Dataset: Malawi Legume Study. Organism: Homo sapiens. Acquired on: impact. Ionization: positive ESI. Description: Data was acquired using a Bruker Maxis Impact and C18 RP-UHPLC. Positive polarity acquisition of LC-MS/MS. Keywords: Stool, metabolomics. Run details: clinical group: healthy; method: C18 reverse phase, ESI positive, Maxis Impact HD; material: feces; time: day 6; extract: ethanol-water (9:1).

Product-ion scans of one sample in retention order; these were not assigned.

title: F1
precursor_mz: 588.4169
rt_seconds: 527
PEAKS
117.091|1000
244.164|779
233.176|662
313.201|662
81.029|596
186.127|507
184.890|441
368.962|434
553.867|426
175.131|375
273.187|368
215.144|353
267.181|346
287.204|346

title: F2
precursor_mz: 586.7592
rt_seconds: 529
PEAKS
117.091|1000
267.181|824
81.030|629
273.186|602
175.129|556
480.346|509
302.201|500
244.167|491
583.883|491
371.242|481
270.069|472
255.153|463
247.834|454
291.219|454

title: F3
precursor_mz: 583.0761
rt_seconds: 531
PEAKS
117.091|1000
186.129|495
244.171|440
175.130|397
87.047|375
215.143|315
345.225|272
235.960|266
581.301|266
218.923|261
493.852|261
187.132|239
157.102|234
545.498|228

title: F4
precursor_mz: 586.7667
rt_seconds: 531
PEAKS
186.126|1000
215.143|663
244.167|546
81.030|459
305.875|442
117.093|413
233.181|320
291.213|320
583.430|297
325.229|291
409.782|285
99.078|279
175.133|279
571.629|267

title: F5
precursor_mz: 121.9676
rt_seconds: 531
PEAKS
121.966|1000
95.086|288
81.068|248
80.053|168
108.946|128

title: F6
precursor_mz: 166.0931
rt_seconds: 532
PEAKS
124.087|1000
148.084|138
125.077|87
107.061|69
149.067|55
84.044|40
138.077|36

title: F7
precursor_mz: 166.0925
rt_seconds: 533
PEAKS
124.088|1000
125.081|122
148.086|92
124.051|40
149.071|39
107.060|37
84.048|31
89.971|31

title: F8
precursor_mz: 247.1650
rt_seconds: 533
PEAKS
124.087|1000
247.168|260
125.089|128
148.088|70
189.105|42
146.069|41
86.058|39
206.131|37
124.033|31

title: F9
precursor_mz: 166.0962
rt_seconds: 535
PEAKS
166.098|1000
124.085|684
125.086|52
125.069|39
125.022|38
150.065|37
111.091|25
147.088|24
108.047|22
149.075|22
107.059|21

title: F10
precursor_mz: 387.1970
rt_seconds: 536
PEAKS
387.199|1000
252.875|378
385.256|357
342.205|189
148.012|179
255.119|161
80.948|137
253.875|137
339.225|110
385.167|100
283.145|93
137.096|89
181.086|89
125.130|82

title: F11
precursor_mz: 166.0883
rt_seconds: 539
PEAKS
124.087|1000
148.085|98
84.044|91
125.081|89
149.076|49
107.058|36

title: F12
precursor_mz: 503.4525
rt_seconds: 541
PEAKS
184.885|1000
501.334|956
243.174|402
285.057|380
346.769|370
220.935|348
259.933|326
193.085|315
195.104|315
501.819|315
80.951|304
320.844|304
369.173|304
320.789|294

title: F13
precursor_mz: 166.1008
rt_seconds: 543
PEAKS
166.097|1000
124.086|758
107.057|119
148.086|78
84.044|58
125.084|50
124.045|44
149.068|36
164.215|36
108.064|25

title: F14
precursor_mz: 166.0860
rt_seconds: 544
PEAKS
124.086|1000
148.086|182
125.073|135
107.059|50
83.064|41
109.078|33
122.065|30

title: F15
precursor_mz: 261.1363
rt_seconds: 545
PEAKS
90.973|1000
135.100|784
189.092|745
172.086|706
91.977|686
138.089|490
184.140|451
169.087|412
161.134|372
223.142|372
177.039|353
129.046|333

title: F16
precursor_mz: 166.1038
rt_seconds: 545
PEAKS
124.087|1000
148.084|126
125.080|90
149.078|65
85.039|44
120.078|43

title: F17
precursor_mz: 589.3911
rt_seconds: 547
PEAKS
587.549|1000
589.391|126
184.886|100
195.965|64
494.899|58
216.919|48
264.275|47
587.381|43
185.118|42
263.957|37
386.975|36
425.007|36
501.334|36
203.133|34

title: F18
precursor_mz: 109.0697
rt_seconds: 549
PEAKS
109.074|1000
108.078|101
108.046|44

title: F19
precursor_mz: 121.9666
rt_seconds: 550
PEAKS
122.096|1000
121.965|574
122.071|418
120.989|114
121.019|89
122.052|80

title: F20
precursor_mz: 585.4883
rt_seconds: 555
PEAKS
585.482|1000
582.369|316
582.867|234
583.409|151
184.888|150
583.899|79
583.862|72
235.963|67
583.303|64
263.956|62
386.975|61
193.111|59
559.393|59
316.983|57

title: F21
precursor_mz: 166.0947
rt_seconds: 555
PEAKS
166.099|1000
124.086|908
125.084|120
148.089|101
151.013|62
126.060|40
120.082|36
84.044|35
83.060|28
150.063|28

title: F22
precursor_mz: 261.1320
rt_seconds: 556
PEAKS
261.132|1000
90.974|142
244.121|91
125.096|66
126.027|66
173.986|61
151.109|54
201.955|45
191.902|41
219.142|41
129.988|39
160.087|38
238.879|32

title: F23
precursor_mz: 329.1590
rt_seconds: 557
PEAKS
329.160|1000
90.973|571
158.967|183
124.084|162
195.971|136
207.123|110
243.865|97
160.963|94
283.149|94
80.947|86
91.973|81
158.948|81
262.992|81
262.863|76

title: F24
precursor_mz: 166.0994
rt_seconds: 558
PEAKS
166.098|1000
124.087|809
148.088|143
125.085|70
150.092|37

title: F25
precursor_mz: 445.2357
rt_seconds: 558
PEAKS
443.333|1000
331.948|219
237.152|122
226.956|118
90.976|114
274.888|101
399.236|93
272.953|87
353.238|81
263.954|78
311.088|78
133.093|70
183.060|66
208.013|66

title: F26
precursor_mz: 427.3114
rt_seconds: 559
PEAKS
90.975|1000
226.959|674
425.216|539
113.133|405
233.833|405
226.940|393
425.185|382
120.984|337
371.160|326
80.945|281
234.029|281
337.199|270
235.940|258
255.121|258

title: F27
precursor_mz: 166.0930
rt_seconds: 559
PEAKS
124.087|1000
148.086|165
125.071|91
149.087|55
123.092|37
83.059|33

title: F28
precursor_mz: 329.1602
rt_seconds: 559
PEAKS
329.160|1000
90.976|391
207.123|259
158.963|185
197.078|135
191.018|115
283.157|115
255.120|103
327.229|94
227.002|85
123.082|79
176.086|79
283.115|76
213.983|74

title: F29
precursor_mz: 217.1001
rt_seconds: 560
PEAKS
80.947|1000
90.973|489
109.080|255
145.092|199
175.101|199
90.959|177
122.083|163
200.029|163

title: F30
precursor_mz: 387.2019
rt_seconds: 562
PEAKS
387.202|1000
385.259|293
385.288|202
252.872|122
341.199|115
385.152|105
105.009|102
216.921|100
184.888|95
307.160|93
168.036|81
323.314|76
82.943|73
329.156|73

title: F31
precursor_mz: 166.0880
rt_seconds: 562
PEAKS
124.086|1000
125.083|95
83.061|81
149.090|63
147.093|43
107.059|39

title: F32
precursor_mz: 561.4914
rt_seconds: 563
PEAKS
559.377|1000
559.515|929
561.485|715
282.283|333
544.512|330
264.265|272
226.950|239
545.514|204
90.978|169
310.312|161
559.854|146
558.476|139
158.961|118
305.242|88

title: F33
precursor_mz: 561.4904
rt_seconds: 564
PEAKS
559.514|1000
559.384|826
561.485|616
226.948|335
158.967|170
327.337|98
559.879|94
90.976|92
559.289|82
559.851|82
558.487|80
515.333|76
401.900|63
256.931|61

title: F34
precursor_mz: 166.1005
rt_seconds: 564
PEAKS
166.098|1000
124.087|629
148.085|103
125.072|88
125.091|45
107.064|33
84.049|23
137.108|23
150.068|23
161.837|21

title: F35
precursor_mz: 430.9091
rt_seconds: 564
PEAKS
226.952|1000
429.326|283
428.304|280
158.965|263
90.976|254
429.296|254
295.894|124
226.912|110
82.030|98
143.099|95
96.926|92
303.140|92
184.887|90
296.882|90

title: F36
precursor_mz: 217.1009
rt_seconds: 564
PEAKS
80.947|1000
90.976|683
177.111|262
175.111|131
82.943|126
142.076|115
173.991|109
161.012|93
100.081|87
196.008|87

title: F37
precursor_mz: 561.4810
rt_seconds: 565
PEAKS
559.378|1000
559.524|369
561.488|325
226.950|294
310.311|124
283.282|110
282.274|106
235.172|72
264.270|70
209.077|68
418.986|68
559.440|66
288.829|60
233.021|58

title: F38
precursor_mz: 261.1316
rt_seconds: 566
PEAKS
261.131|1000
90.975|78
190.028|54
126.025|46
191.010|44
107.967|42
162.103|36
202.073|36
243.867|36

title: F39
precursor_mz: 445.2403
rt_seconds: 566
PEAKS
443.333|1000
445.243|897
195.972|329
216.921|226
158.965|159
90.977|146
190.022|143
399.238|140
376.007|130
80.945|113
169.095|113
325.158|100
362.167|96
263.956|93

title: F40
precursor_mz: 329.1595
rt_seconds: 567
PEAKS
329.160|1000
90.977|469
283.147|119
158.966|112
165.114|109
141.088|73
152.008|73
214.016|70
151.110|63
207.120|58
269.075|56
124.043|53
124.087|51
147.116|51

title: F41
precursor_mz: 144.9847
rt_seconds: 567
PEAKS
121.965|1000
144.982|289
131.961|156
123.964|39

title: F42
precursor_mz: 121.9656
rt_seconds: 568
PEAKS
121.963|1000
79.052|309
95.060|294
115.966|250

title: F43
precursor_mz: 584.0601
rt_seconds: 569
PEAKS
584.063|1000
582.364|751
494.895|541
263.964|344
399.932|333
581.321|272
195.968|201
235.967|163
339.928|160
288.894|146
535.924|143
401.941|133
467.813|133
317.873|129

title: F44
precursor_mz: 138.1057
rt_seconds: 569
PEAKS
138.103|1000
97.073|235
122.075|81
120.084|75
119.060|66

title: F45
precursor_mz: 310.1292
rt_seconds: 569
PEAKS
308.148|1000
270.127|656
308.302|638
85.026|552
267.151|517
237.111|500
158.963|448
250.086|431
267.181|414
183.058|397
195.968|397
209.041|379
211.094|379
242.932|379

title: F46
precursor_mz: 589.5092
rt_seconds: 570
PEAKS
587.549|1000
589.517|676
587.504|637
311.291|270
237.110|146
195.970|124
312.294|118
587.300|109
242.942|85
184.889|80
587.386|78
474.999|74
345.177|72
87.980|70

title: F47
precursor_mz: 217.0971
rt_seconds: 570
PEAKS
80.947|1000
90.975|646
82.943|312
173.986|188
149.077|130
135.064|120
149.114|120
157.025|115
175.076|115
200.079|109
177.100|99
175.098|89

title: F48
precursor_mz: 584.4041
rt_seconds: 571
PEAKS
582.363|1000
195.970|711
399.934|484
582.860|461
582.888|375
309.280|336
198.131|281
401.031|281
301.059|250
582.262|250
310.259|234
541.968|234
581.288|234
89.057|227

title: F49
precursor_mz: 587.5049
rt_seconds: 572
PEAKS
587.506|1000
584.059|297
584.407|236
235.964|167
585.072|161
584.733|128
585.110|119
311.294|117
495.924|117
570.427|114
216.916|103
226.953|94
445.378|92
109.101|89

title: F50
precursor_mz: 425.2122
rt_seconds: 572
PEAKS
90.976|1000
425.217|562
123.043|493
381.254|315
423.231|288
184.892|260
162.972|233
324.152|226
239.120|219
288.006|219
181.073|205
195.096|199
147.012|185
188.006|185

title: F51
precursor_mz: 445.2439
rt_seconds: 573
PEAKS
443.334|1000
445.244|736
443.214|123
443.284|104
235.963|81
243.033|74
247.076|68
399.233|66
87.975|62
139.074|60
308.155|60
195.975|55
248.979|55
251.141|55

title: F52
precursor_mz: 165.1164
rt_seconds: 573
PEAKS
124.086|1000
165.115|312
125.078|163
148.086|121
83.060|90
124.012|62
148.110|50
123.089|49
126.077|46
81.043|38
95.058|38
108.991|38
126.092|31

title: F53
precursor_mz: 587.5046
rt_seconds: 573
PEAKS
587.501|1000
584.068|123
311.298|109
565.372|99
584.388|96
584.898|88
195.953|65
217.125|61
226.949|61
265.257|60
494.896|55
254.932|52
584.745|52
101.071|51

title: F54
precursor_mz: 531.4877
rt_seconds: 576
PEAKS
531.489|1000
226.951|185
90.976|54
263.968|30
529.408|30
436.931|29
147.011|23
158.963|21
364.157|21
351.269|18
185.889|18
528.997|18
354.976|17
418.995|17

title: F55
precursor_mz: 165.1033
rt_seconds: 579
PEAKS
124.086|1000
148.084|163
125.074|126
107.059|103
123.089|61
82.027|50
85.037|41
126.058|38
82.066|36
106.066|34
108.965|32

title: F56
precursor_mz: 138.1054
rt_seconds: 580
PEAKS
138.102|1000
136.136|103
123.079|72
81.057|47

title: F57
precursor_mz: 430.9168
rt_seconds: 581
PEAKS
226.951|1000
158.964|576
429.296|476
90.975|176
428.306|141
193.096|135
429.336|124
216.926|121
250.891|118
315.113|98
165.083|95
190.028|95
181.087|92
230.989|92

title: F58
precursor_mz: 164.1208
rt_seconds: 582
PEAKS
124.088|1000
164.119|356
148.085|205
122.072|132
123.090|130
125.070|127
84.043|88
137.106|65
135.092|55
107.059|52
136.096|52
141.064|44

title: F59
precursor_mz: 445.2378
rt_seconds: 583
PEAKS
445.241|1000
443.334|781
331.943|215
443.266|118
226.954|112
158.965|101
107.968|95
109.086|93
147.021|93
276.955|89
263.957|85
308.976|68
185.979|66
121.061|64

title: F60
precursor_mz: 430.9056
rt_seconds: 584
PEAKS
226.951|1000
158.962|309
429.289|198
428.303|177
206.188|80
126.980|77
362.208|73
363.108|73
197.083|70
428.224|68
170.023|66
295.115|66
171.102|64
179.071|64
